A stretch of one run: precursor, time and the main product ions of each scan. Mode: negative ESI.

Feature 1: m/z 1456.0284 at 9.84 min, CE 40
strong (>30%): 152.9950 281.2487 699.4979 1456.0272
medium (5-30%): 417.2413
weak (<5%): 435.2516 755.5239 835.4905

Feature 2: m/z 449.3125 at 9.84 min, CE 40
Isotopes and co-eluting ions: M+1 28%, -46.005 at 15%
strong (>30%): 89.9169 159.8132 301.7863 313.9543 370.9137 400.9702 430.7559

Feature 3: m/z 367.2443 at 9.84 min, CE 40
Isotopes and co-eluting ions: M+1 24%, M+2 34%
strong (>30%): 86.0247 86.9853 158.1190 208.9732 210.2487 301.7932

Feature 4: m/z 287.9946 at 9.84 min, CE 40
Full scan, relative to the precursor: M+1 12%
strong (>30%): 59.0126
medium (5-30%): 90.0763 117.9202 227.9729

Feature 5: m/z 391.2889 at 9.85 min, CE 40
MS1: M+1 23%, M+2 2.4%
strong (>30%): 59.0126
weak (<5%): 331.2686

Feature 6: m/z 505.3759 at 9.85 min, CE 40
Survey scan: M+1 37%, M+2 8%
strong (>30%): 59.0126
medium (5-30%): 301.7944 445.3536
weak (<5%): 192.1731 354.3213 407.7339 423.8460

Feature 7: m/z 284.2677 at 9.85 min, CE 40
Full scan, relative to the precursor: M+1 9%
strong (>30%): 284.2678
medium (5-30%): 210.5976
weak (<5%): 50.3748 50.9152 66.6461 77.3760 106.2640 158.3744 179.7314 185.5793 196.3035 209.5708

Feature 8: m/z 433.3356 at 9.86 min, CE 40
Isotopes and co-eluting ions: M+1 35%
strong (>30%): 59.0126
medium (5-30%): 76.0388 144.1467 171.1729 301.7816

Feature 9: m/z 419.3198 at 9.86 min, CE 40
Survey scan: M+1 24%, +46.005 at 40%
strong (>30%): 59.0126 301.7673 301.8105
medium (5-30%): 90.9825 332.2248

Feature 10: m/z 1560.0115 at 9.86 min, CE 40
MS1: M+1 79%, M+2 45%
strong (>30%): 281.2485 1478.0103
medium (5-30%): 152.9948 164.2214 301.7937
weak (<5%): 150.1718 215.5351 671.1571

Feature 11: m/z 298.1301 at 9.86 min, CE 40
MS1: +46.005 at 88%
strong (>30%): 60.9737 184.0430
medium (5-30%): 143.1697 166.0320 179.9955

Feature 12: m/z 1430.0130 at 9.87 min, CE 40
strong (>30%): 152.9949 255.2329 281.2486 1430.0126
medium (5-30%): 253.2174 283.2651 391.2259 417.2416 671.4695 673.4825 699.4991
weak (<5%): 158.8876 409.2367 435.2531 701.5119 755.5307 809.4780

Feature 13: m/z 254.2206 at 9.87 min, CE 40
strong (>30%): 254.2204
medium (5-30%): 52.0281 59.0517 99.1122

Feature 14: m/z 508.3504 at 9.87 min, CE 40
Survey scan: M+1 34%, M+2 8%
strong (>30%): 59.0127 61.9875 81.0167 153.0066 167.8185 340.2264

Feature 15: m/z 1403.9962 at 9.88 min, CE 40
strong (>30%): 152.9948 255.2330 281.2483 673.4835 1403.9940
medium (5-30%): 391.2264 409.2353 809.4810
weak (<5%): 96.9682 155.9992 283.2667 301.7865 417.2450 598.3650 729.5136 1258.7015

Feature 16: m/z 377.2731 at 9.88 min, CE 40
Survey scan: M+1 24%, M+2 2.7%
strong (>30%): 301.7818
medium (5-30%): 76.9441 103.2321 262.4576

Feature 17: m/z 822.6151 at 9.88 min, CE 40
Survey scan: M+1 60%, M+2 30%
strong (>30%): 61.9871
weak (<5%): 119.9812 127.8595 154.8037 183.0965 301.8028 593.1754

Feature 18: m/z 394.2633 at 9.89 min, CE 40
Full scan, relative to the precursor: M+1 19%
strong (>30%): 59.0126 61.9871
medium (5-30%): 57.0217 84.9020 229.2861 301.8042

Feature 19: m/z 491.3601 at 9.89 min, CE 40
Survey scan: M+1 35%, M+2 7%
strong (>30%): 59.0130 67.0625 237.2686 301.7996

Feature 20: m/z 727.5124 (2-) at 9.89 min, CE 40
strong (>30%): 281.2485
medium (5-30%): 152.9949 417.2413
weak (<5%): 102.1430 106.7312 108.6712 117.7732 157.5773 282.2516 288.3123 301.8049 372.0325 384.7265 471.8928 595.3934 617.9568 727.5061

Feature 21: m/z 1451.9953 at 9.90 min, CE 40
strong (>30%): 281.2484 1451.9924
medium (5-30%): 152.9949 253.2180 255.2322 283.2641 301.7787 831.4625 846.0757
weak (<5%): 106.9338 111.0112 857.4763

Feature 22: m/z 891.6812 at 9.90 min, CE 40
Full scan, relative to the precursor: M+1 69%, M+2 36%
strong (>30%): 85.9027 119.0122 301.7834 409.8552 555.1331 609.6008 699.5558 705.7121 741.6098 831.6631

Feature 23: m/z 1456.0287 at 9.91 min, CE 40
strong (>30%): 152.9949 281.2487 699.4985 1456.0278
medium (5-30%): 417.2415
weak (<5%): 435.2514 755.5275 835.4914

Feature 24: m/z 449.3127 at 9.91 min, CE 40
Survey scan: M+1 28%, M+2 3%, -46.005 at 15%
strong (>30%): 301.7973
medium (5-30%): 51.9297 58.9553 443.7411

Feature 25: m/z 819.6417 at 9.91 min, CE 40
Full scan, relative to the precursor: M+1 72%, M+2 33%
strong (>30%): 627.5187 759.6145
medium (5-30%): 268.8835 301.7939 441.2554 448.8219 491.0233 764.3750

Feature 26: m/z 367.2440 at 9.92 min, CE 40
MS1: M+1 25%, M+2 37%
strong (>30%): 57.6296 82.4478 85.5652 117.4314 184.5010 301.7747

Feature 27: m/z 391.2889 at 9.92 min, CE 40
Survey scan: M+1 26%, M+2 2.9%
strong (>30%): 59.0125
weak (<5%): 301.7898 331.2684

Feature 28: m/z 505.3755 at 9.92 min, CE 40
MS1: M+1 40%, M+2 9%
strong (>30%): 59.0125
medium (5-30%): 445.3553
weak (<5%): 54.4275 67.1591 93.7881 100.3498 106.4031 203.4803 292.3995 301.8022

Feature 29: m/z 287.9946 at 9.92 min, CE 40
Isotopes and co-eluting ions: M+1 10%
strong (>30%): 59.0126
medium (5-30%): 65.0961 129.9064 203.9725

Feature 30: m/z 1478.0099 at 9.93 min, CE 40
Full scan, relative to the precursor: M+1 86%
strong (>30%): 281.2488 1478.0090
medium (5-30%): 152.9949 857.4724
weak (<5%): 254.9439 301.7836 310.9706 417.2416

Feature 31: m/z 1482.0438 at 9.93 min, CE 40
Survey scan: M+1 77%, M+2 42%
strong (>30%): 152.9949 281.2488 307.2639 1482.0391
medium (5-30%): 253.2176 279.2329 282.2530 301.7923 309.2797 417.2428 435.2482 699.4977 725.5125
weak (<5%): 230.9261 348.7773 697.4708 1423.7008

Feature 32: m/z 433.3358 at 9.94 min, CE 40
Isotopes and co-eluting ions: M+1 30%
strong (>30%): 59.0126
medium (5-30%): 86.0205 301.7846 351.2520 427.8969

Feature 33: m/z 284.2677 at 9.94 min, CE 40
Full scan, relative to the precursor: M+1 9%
strong (>30%): 284.2677
weak (<5%): 55.9930 86.0234 129.0381 133.1724 264.2233

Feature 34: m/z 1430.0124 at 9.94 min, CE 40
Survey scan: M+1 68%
strong (>30%): 152.9945 255.2324 281.2490 673.4801 699.4970 1430.0132
medium (5-30%): 253.2183 281.2829 283.2643 301.8002 331.8723 391.2240 417.2430 671.4750
weak (<5%): 252.1629

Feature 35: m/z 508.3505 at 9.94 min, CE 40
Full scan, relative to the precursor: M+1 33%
strong (>30%): 59.0127 61.9872 301.7796
medium (5-30%): 172.1916 214.1398 410.0937 465.3156

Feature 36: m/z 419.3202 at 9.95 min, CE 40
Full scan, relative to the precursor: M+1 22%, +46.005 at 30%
strong (>30%): 59.0126
medium (5-30%): 66.6416 69.1110 158.4382 301.8072

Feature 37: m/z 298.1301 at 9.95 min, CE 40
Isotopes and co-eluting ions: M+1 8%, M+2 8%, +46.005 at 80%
strong (>30%): 60.9738 184.0429
medium (5-30%): 62.9042 135.0839 162.0934 166.0316

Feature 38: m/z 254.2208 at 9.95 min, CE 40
strong (>30%): 254.2208
medium (5-30%): 52.9889 53.9066 96.1195 131.8343 172.7908

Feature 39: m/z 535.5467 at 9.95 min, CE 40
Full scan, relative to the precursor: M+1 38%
strong (>30%): 535.5495
medium (5-30%): 147.1261 253.2153 285.8861

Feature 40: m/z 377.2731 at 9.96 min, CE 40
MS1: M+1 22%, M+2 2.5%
strong (>30%): 61.0857 136.8225 218.8746 229.0438 301.7969

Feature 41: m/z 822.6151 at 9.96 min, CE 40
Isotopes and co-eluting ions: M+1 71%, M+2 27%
strong (>30%): 61.9871
medium (5-30%): 301.8023
weak (<5%): 176.1596 267.8551 311.2411

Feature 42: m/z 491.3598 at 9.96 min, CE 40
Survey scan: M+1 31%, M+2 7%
strong (>30%): 51.6641 61.9873 76.4003 129.8845 135.6622 136.3686 187.3491 301.7863 310.5434

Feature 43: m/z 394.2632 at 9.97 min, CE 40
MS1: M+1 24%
strong (>30%): 59.0126 61.9871
medium (5-30%): 301.7891 312.1704

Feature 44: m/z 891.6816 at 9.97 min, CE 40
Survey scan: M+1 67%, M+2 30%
strong (>30%): 216.9431 301.7779 699.5610 741.6012 831.6522
medium (5-30%): 74.0146 120.0964 161.0611 279.7021 868.0012

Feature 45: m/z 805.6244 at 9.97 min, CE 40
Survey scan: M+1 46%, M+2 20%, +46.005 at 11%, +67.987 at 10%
strong (>30%): 301.7844 627.5175 759.6040
medium (5-30%): 230.1863

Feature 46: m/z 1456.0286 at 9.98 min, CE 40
strong (>30%): 152.9949 281.2487 699.4982 1456.0273
medium (5-30%): 417.2411
weak (<5%): 283.2644 301.7838 435.2517 699.6316 701.5118 755.5247 835.4846

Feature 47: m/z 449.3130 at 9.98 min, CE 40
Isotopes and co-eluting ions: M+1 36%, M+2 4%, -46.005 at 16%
strong (>30%): 61.9872 100.1365 120.1373 301.7870 427.8931 430.6749

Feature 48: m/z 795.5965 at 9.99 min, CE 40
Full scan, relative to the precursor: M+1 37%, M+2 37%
strong (>30%): 85.0108 161.0106 181.1334 301.7861 488.8618 587.1096 751.3105

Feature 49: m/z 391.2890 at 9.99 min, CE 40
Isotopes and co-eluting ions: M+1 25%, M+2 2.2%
strong (>30%): 59.0125
weak (<5%): 301.7991

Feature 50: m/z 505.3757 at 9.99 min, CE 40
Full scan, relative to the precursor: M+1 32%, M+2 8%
strong (>30%): 59.0126
medium (5-30%): 301.7849 445.3549
weak (<5%): 79.8864 134.0423 159.0616 389.3549

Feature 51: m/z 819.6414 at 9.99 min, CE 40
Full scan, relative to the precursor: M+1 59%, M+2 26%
strong (>30%): 627.5211 759.6225
medium (5-30%): 301.7959 677.5871 712.7716

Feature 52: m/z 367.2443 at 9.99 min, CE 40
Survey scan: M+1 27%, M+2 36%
strong (>30%): 248.2489 268.7244 301.8001

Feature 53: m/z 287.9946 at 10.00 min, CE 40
strong (>30%): 59.0125
medium (5-30%): 203.9730 215.9890 227.9729 230.8403

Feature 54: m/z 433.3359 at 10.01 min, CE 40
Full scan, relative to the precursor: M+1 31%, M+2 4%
strong (>30%): 59.0126
medium (5-30%): 50.0444 283.7365 301.7994

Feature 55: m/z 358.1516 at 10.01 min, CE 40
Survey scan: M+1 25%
strong (>30%): 59.0126 184.0426 298.1309 301.7654 301.8087
medium (5-30%): 64.9727 136.8692 166.0325

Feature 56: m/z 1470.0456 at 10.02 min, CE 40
strong (>30%): 152.9951 281.2490 282.2525 295.2648
medium (5-30%): 170.0393 296.2682 301.7831 408.2373 417.2423 508.8960 699.4961 700.5056 713.5095 714.5201

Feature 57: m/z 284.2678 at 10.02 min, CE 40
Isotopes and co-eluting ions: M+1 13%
strong (>30%): 284.2678
medium (5-30%): 61.9873
weak (<5%): 61.9089 119.9463 173.9291

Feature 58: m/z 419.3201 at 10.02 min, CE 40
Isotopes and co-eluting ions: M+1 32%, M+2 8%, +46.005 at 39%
strong (>30%): 59.0126 85.9934 301.8005
medium (5-30%): 255.2340 322.8732

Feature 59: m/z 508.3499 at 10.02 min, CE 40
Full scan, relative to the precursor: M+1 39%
strong (>30%): 59.0128 61.9873 133.8214 141.8619 301.7713 301.8047

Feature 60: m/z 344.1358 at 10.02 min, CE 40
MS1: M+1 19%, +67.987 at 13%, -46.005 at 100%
strong (>30%): 62.0653 94.2252 95.9118 102.8908

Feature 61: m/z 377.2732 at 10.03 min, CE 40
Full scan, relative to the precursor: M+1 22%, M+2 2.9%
strong (>30%): 61.9872 87.5927 92.1543 93.6024 95.2427 96.2260 301.8012

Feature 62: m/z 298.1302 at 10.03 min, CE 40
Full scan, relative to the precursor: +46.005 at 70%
strong (>30%): 60.9739 184.0427
medium (5-30%): 61.9872 82.9343 92.9886 101.9268 166.0324 183.0116 184.0153

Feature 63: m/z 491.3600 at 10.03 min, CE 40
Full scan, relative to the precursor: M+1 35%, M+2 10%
strong (>30%): 54.0109 54.8987 301.7817 380.0573

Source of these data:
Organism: Homo sapiens
Mass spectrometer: Thermo Q Exactive HF hybrid Orbitrap
Study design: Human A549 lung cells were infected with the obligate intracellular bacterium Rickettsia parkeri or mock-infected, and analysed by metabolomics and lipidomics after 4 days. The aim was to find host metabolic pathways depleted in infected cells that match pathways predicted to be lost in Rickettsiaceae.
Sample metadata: time: 4 days; strain: A549; treatment: mock infection (DMEM only); material: A549 cells
Data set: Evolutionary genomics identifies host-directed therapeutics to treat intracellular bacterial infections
